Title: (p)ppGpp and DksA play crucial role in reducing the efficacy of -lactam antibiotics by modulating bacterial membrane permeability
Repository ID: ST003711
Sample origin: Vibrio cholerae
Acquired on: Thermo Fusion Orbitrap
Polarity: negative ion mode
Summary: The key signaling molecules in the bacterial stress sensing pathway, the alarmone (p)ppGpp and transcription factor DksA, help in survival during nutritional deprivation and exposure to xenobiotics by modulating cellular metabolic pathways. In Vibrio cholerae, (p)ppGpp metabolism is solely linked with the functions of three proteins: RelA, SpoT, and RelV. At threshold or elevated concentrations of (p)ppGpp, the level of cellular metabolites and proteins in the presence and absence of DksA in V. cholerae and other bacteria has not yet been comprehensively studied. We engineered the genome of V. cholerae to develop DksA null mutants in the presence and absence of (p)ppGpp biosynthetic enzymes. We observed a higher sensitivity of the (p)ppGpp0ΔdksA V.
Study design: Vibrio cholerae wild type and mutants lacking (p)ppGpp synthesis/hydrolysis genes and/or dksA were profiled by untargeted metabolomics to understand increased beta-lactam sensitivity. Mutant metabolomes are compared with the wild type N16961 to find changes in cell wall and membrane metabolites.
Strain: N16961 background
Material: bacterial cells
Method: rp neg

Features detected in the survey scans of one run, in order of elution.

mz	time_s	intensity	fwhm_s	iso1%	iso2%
191.855	85	1.2e4	42	-	-
380.940	85	1.2e4	7	-	-
181.980	85	1.0e4	7	-	-
221.950	85	1.0e4	7	-	-
274.917	85	1.0e4	7	-	-
303.936	85	9.9e3	9	-	-
232.859	85	8.9e3	37	-	-
308.099	85	8.1e3	18	-	-
85.029	85	7.6e3	32	-	-
313.934	85	5.7e3	7	-	-
272.089	85	5.0e3	16	-	-
245.947	86	3.2e4	16	-	-
215.017	86	3.1e4	11	-	-
246.955	86	1.1e4	11	-	-
204.989	86	9.9e3	7	-	-
234.856	86	7.6e3	50	-	-
506.973	86	7.1e3	11	-	-
430.038	86	6.9e3	19	-	-
201.957	86	5.7e3	11	-	-
134.988	86	4.7e3	12	-	-
90.774	86	4.4e3	9	-	-
363.035	88	5.8e3	21	-	-
173.009	90	1.8e4	5	-	-
156.030	90	1.6e4	12	-	-
134.866	90	1.5e4	44	-	-
317.831	90	9.4e3	30	-	-
284.838	90	6.3e3	41	-	-
306.927	90	6.1e3	11	-	-
196.894	90	5.9e3	14	-	-
155.035	90	4.7e3	16	-	-
267.929	90	3.8e3	12	-	-
324.859	90	3.0e3	12	-	-
236.930	92	2.2e4	177	-	-
248.978	92	1.2e4	12	-	-
320.864	92	1.0e4	53	-	-
208.935	92	9.9e3	85	-	-
270.960	92	7.5e3	12	-	-
290.945	92	7.0e3	12	-	-
203.104	92	6.8e3	12	-	-
425.912	92	6.1e3	9	-	-
218.876	92	4.8e3	9	-	-
228.905	92	4.8e3	12	-	-
244.986	92	3.4e3	35	-	-
189.862	92	3.3e3	12	-	-
243.062	93	1.7e4	16	-	-
216.880	93	1.6e4	16	-	-
150.983	93	1.4e4	62	-	-
260.916	93	1.3e4	73	-	-
91.011	93	1.3e4	104	-	-
312.927	93	8.0e3	11	-	-
292.945	93	7.8e3	11	-	-
186.898	93	5.9e3	30	-	-
379.906	93	5.1e3	9	-	-
350.858	93	4.5e3	42	-	-
281.905	93	4.4e3	9	-	-
286.908	93	4.4e3	23	-	-
220.845	93	3.9e3	25	-	-
276.929	93	3.8e3	7	-	-
357.924	95	2.9e4	12	-	-
213.002	95	2.0e4	12	-	-
307.856	95	1.9e4	172	-	-
173.009	95	1.9e4	11	-	-
275.997	95	1.6e4	12	-	-
284.063	95	1.6e4	11	-	-
279.908	95	1.4e4	12	-	-
199.941	95	9.8e3	14	-	-
328.904	95	9.2e3	28	-	-
323.900	95	8.7e3	64	-	-
143.035	95	8.4e3	103	-	-
245.078	95	8.0e3	14	-	-
297.979	95	8.0e3	12	-	-
232.988	95	7.7e3	12	-	-
405.029	95	6.8e3	11	-	-
435.958	95	6.6e3	9	-	-
274.972	95	6.5e3	12	-	-
285.942	95	5.5e3	7	-	-
209.935	95	5.0e3	74	-	-
374.914	95	4.9e3	11	-	-
168.836	95	4.2e3	25	-	-
140.035	95	3.4e3	11	-	-
443.831	95	3.4e3	12	-	-
324.846	95	3.3e3	18	-	-
370.886	95	3.3e3	14	-	-
161.045	97	3.6e4	11	-	-
233.931	97	3.5e4	173	-	-
259.007	97	3.5e4	12	-	-
245.895	97	2.4e4	14	-	-
194.924	97	2.1e4	76	-	-
257.044	97	2.1e4	11	-	-
280.989	97	2.0e4	12	-	-
149.045	97	1.4e4	11	-	-
226.909	97	1.1e4	25	-	-
319.984	97	9.5e3	9	-	-
287.942	97	8.9e3	12	-	-
259.041	97	8.4e3	9	-	-
119.907	97	7.7e3	14	-	-
348.977	97	7.1e3	12	-	-
434.859	97	6.4e3	11	-	-
172.830	97	6.0e3	21	-	-
307.896	97	5.1e3	32	-	-
179.842	97	4.8e3	19	-	-
213.883	97	3.9e3	9	-	-
197.852	97	3.4e3	11	-	-
138.907	97	3.0e3	23	-	-
169.012	99	2.3e4	16	-	-
245.114	99	1.5e4	11	-	-
203.937	99	1.2e4	150	-	-
184.916	99	1.0e4	71	-	-
170.833	99	8.7e3	48	-	-
263.863	99	5.8e3	11	-	-
237.908	99	5.6e3	106	-	-
117.936	99	5.1e3	71	-	-
246.864	99	4.8e3	48	-	-
338.859	99	3.2e3	16	-	-
343.906	99	2.6e3	12	-	-
146.923	101	3.4e4	9	-	-
229.874	101	3.0e4	53	-	-
224.921	101	1.7e4	170	-	-
232.083	101	1.2e4	12	-	-
263.958	101	8.6e3	16	-	-
163.897	101	8.4e3	85	-	-
345.932	101	4.8e3	9	-	-
190.888	101	3.5e3	28	-	-
104.928	101	3.4e3	39	-	-
257.955	101	3.2e3	14	-	-
290.874	102	8.0e3	9	-	-
244.102	102	5.3e3	12	-	-
186.002	102	4.7e3	9	-	-
343.867	102	4.5e3	25	-	-
244.885	102	3.8e3	27	-	-
196.023	104	3.5e4	7	-	-
181.037	104	3.3e4	9	-	-
220.009	104	3.2e4	11	-	-
347.941	104	3.0e4	11	-	-
92.025	104	2.7e4	9	-	-
260.977	104	1.7e4	9	-	-
171.008	104	1.6e4	7	-	-
272.958	104	1.6e4	11	-	-
213.013	104	1.5e4	11	-	-
393.947	104	1.1e4	9	-	-
242.888	104	1.0e4	69	-	-
292.988	104	9.3e3	7	-	-
286.056	104	8.4e3	7	-	-
348.949	104	8.0e3	7	-	-
288.877	104	8.0e3	11	-	-
332.977	104	7.9e3	9	-	-
397.924	104	7.0e3	7	-	-
194.988	104	6.2e3	41	-	-
244.130	104	5.5e3	9	-	-
262.974	104	5.0e3	7	-	-
337.912	104	4.6e3	7	-	-
231.944	104	3.7e3	46	-	-
279.954	106	3.4e4	9	-	-
192.990	106	2.8e4	9	-	-
275.880	106	2.7e4	71	-	-
325.959	106	2.0e4	9	-	-
335.891	106	2.0e4	53	-	-
287.996	106	1.9e4	9	-	-
236.956	106	1.4e4	7	-	-
234.956	106	1.4e4	9	-	-
264.074	106	1.3e4	7	-	-
277.968	106	9.6e3	9	-	-
415.929	106	9.5e3	7	-	-
185.994	106	9.4e3	11	-	-
302.944	106	9.3e3	9	-	-
90.995	106	9.0e3	42	-	-
264.989	106	7.6e3	7	-	-
396.881	106	6.3e3	7	-	-
372.070	106	6.2e3	12	-	-
91.235	106	5.9e3	28	-	-
214.893	106	5.8e3	60	-	-
177.040	106	5.7e3	14	-	-
146.934	106	5.1e3	55	-	-
410.937	106	5.0e3	7	-	-
160.893	106	4.7e3	64	-	-
322.940	106	4.4e3	9	-	-
263.856	106	4.3e3	18	-	-
227.960	106	4.2e3	7	-	-
152.925	106	3.1e3	14	-	-
250.921	106	2.9e3	7	-	-
91.014	108	1.7e4	25	-	-
306.938	108	9.1e3	19	-	-
289.886	108	7.8e3	30	-	-
264.010	108	5.8e3	7	-	-
134.988	108	5.0e3	65	-	-
223.902	108	5.0e3	48	-	-
247.885	108	4.5e3	19	-	-
291.884	108	4.3e3	35	-	-
292.870	108	3.8e3	25	-	-
271.895	108	3.4e3	11	-	-
146.923	109	3.1e4	9	-	-
243.099	109	3.1e4	18	-	-
288.120	109	1.5e4	12	-	-
231.871	109	1.2e4	51	-	-
129.936	109	1.1e4	65	-	-
277.877	109	8.9e3	74	-	-
213.873	109	6.6e3	30	-	-
240.903	109	6.5e3	85	-	-
297.827	109	4.4e3	28	-	-
366.870	109	3.8e3	21	-	-
329.839	109	3.4e3	16	-	-
201.113	109	3.1e3	19	-	-
231.099	111	7.1e3	11	-	-
208.932	111	6.6e3	119	-	-
262.912	111	6.1e3	30	-	-
369.844	111	5.0e3	28	-	-
283.913	111	5.0e3	158	-	-
148.950	111	4.3e3	41	-	-
193.816	111	3.8e3	11	-	-
162.933	111	2.9e3	11	-	-
124.040	113	4.8e3	67	-	-
282.916	113	4.6e3	7	-	-
309.880	113	3.6e3	14	-	-
266.851	113	3.0e3	16	-	-
172.962	115	2.6e4	11	-	-
275.845	115	2.3e4	9	-	-
277.937	115	2.1e4	11	-	-
277.842	115	2.0e4	9	-	-
231.015	115	1.8e4	7	-	-
252.997	115	1.8e4	7	-	-
161.009	115	1.6e4	9	-	-
335.857	115	1.6e4	11	-	-
327.914	115	1.4e4	11	-	-
244.962	115	1.2e4	9	-	-
214.929	115	1.1e4	9	-	-
285.874	115	1.1e4	7	-	-
117.008	115	9.7e3	9	-	-
248.983	115	9.5e3	9	-	-
174.959	115	9.4e3	7	-	-
272.961	115	9.2e3	9	-	-
355.914	115	8.8e3	9	-	-
296.915	115	8.7e3	9	-	-
260.934	115	8.0e3	7	-	-
295.904	115	7.9e3	23	-	-
201.802	115	7.7e3	35	-	-
276.978	115	7.4e3	9	-	-
167.837	115	7.3e3	34	-	-
395.901	115	7.3e3	9	-	-
326.961	115	7.0e3	9	-	-
301.937	115	7.0e3	11	-	-
350.904	115	6.0e3	9	-	-
345.885	115	5.8e3	7	-	-
267.896	115	5.3e3	7	-	-
367.907	115	4.9e3	41	-	-
243.956	115	3.3e3	19	-	-
133.050	116	1.9e4	9	-	-
250.979	116	1.6e4	11	-	-
337.854	116	1.1e4	9	-	-
287.871	116	6.6e3	7	-	-
366.071	116	5.7e3	14	-	-
240.876	116	5.2e3	7	-	-
312.949	116	5.0e3	7	-	-
377.896	116	4.6e3	7	-	-
159.030	116	4.3e3	19	-	-
228.905	116	4.1e3	19	-	-
270.965	116	3.9e3	9	-	-
170.945	116	2.9e3	11	-	-
304.915	116	2.7e3	16	-	-
179.936	118	2.5e4	96	-	-
245.895	118	1.9e4	21	-	-
356.831	118	9.0e3	69	-	-
297.901	118	7.5e3	18	-	-
410.812	118	4.1e3	12	-	-
363.893	118	3.1e3	16	-	-
82.972	120	3.6e4	37	-	-
163.941	120	1.9e4	172	-	-
173.926	120	1.4e4	64	-	-
554.123	120	7.6e3	21	-	-
148.939	120	7.5e3	110	-	-
215.104	120	7.5e3	16	-	-
378.919	120	7.3e3	34	-	-
168.836	120	6.4e3	34	-	-
182.919	120	6.2e3	18	-	-
199.887	120	6.0e3	50	-	-
443.866	120	5.9e3	39	-	-
361.872	120	5.1e3	21	-	-
377.844	120	4.3e3	16	-	-
165.894	120	4.0e3	37	-	-
161.876	120	4.0e3	28	-	-
146.923	122	3.3e4	21	-	-
352.854	122	3.1e4	168	-	-
137.036	122	3.0e4	11	-	-
197.890	122	1.6e4	51	-	-
150.983	122	1.5e4	16	-	-
226.909	122	1.3e4	21	-	-
209.919	122	9.8e3	71	-	-
224.909	122	7.8e3	11	-	-
91.013	122	7.7e3	27	-	-
169.834	122	5.9e3	28	-	-
492.806	122	5.6e3	35	-	-
171.103	122	5.1e3	129	-	-
115.015	122	4.9e3	25	-	-
421.884	122	4.8e3	37	-	-
294.953	122	4.8e3	12	-	-
191.932	122	4.8e3	37	-	-
217.850	122	4.6e3	12	-	-
203.844	122	4.5e3	44	-	-
248.078	122	4.0e3	21	-	-
443.831	122	3.6e3	16	-	-
158.847	122	3.5e3	35	-	-
437.832	122	3.4e3	27	-	-
267.999	124	1.6e4	9	-	-
375.878	124	1.1e4	46	-	-
320.904	124	7.0e3	41	-	-
335.987	124	6.4e3	11	-	-
324.881	124	6.0e3	37	-	-
343.894	124	5.7e3	35	-	-
259.934	124	5.5e3	51	-	-
396.891	124	4.9e3	14	-	-
392.868	124	4.4e3	9	-	-
370.886	124	3.9e3	9	-	-
403.879	124	3.8e3	35	-	-
384.936	124	3.8e3	18	-	-
183.913	124	3.4e3	34	-	-
617.225	124	3.1e3	19	-	-
307.896	124	3.0e3	9	-	-
433.872	124	2.8e3	9	-	-
188.056	125	2.9e4	12	-	-
353.896	125	1.6e4	46	-	-
420.841	125	1.4e4	57	-	-
237.930	125	1.2e4	71	-	-
136.863	125	1.1e4	23	-	-
216.880	125	1.0e4	39	-	-
256.893	125	1.0e4	71	-	-
123.946	125	9.9e3	181	-	-
314.005	125	9.5e3	9	-	-
365.884	125	8.7e3	64	-	-
398.049	125	8.1e3	12	-	-
201.906	125	7.2e3	92	-	-
388.891	125	6.0e3	41	-	-
114.990	125	5.8e3	16	-	-
333.938	125	4.8e3	18	-	-
153.900	125	4.0e3	12	-	-
324.846	125	3.9e3	7	-	-
232.915	125	3.7e3	9	-	-
275.089	127	7.0e3	11	-	-
244.885	127	3.9e3	27	-	-
190.859	127	2.9e3	16	-	-
91.014	129	1.8e4	32	-	-
282.841	129	1.1e4	16	-	-
220.147	129	8.1e3	161	-	-
373.209	129	4.8e3	12	-	-
328.915	129	4.7e3	9	-	-
185.118	129	2.4e3	27	-	-
232.988	131	2.7e4	9	-	-
300.992	131	2.5e4	7	-	-
206.915	131	2.3e4	7	-	-
257.947	131	2.2e4	7	-	-
218.945	131	1.9e4	9	-	-
278.932	131	1.8e4	11	-	-
223.979	131	1.2e4	11	-	-
199.942	131	1.2e4	7	-	-
233.934	131	1.0e4	7	-	-
236.969	131	1.0e4	7	-	-
117.003	131	9.4e3	7	-	-
298.930	131	8.5e3	7	-	-
220.940	131	7.4e3	7	-	-
303.892	131	4.6e3	7	-	-
308.957	131	4.0e3	7	-	-
264.947	131	3.9e3	9	-	-
368.979	131	3.8e3	7	-	-
311.924	132	3.6e4	9	-	-
329.929	132	3.1e4	9	-	-
233.947	132	3.1e4	9	-	-
204.034	132	2.9e4	12	-	-
200.972	132	2.7e4	11	-	-
281.855	132	2.6e4	9	-	-
251.913	132	2.3e4	11	-	-
204.993	132	2.0e4	11	-	-
151.026	132	1.6e4	9	-	-
176.975	132	1.5e4	11	-	-
301.896	132	1.4e4	9	-	-
184.994	132	1.3e4	7	-	-
284.932	132	1.2e4	7	-	-
196.960	132	1.2e4	9	-	-
268.959	132	1.2e4	9	-	-
282.971	132	1.1e4	9	-	-
379.912	132	1.1e4	11	-	-
378.869	132	1.1e4	7	-	-
423.932	132	1.0e4	7	-	-
236.978	132	1.0e4	9	-	-
259.947	132	1.0e4	7	-	-
397.917	132	1.0e4	11	-	-
253.910	132	8.8e3	7	-	-
286.932	132	8.4e3	7	-	-
268.903	132	8.2e3	7	-	-
345.916	132	7.1e3	7	-	-
265.919	132	7.0e3	7	-	-
284.838	132	6.7e3	16	-	-
275.866	132	6.5e3	7	-	-
91.235	132	5.6e3	16	-	-
139.001	132	5.4e3	12	-	-
346.920	132	5.0e3	7	-	-
252.982	132	5.0e3	7	-	-
325.935	132	4.5e3	7	-	-
222.963	132	4.2e3	9	-	-
274.976	134	2.1e4	11	-	-
216.877	134	1.8e4	37	-	-
241.899	134	1.6e4	34	-	-
308.099	134	1.1e4	12	-	-
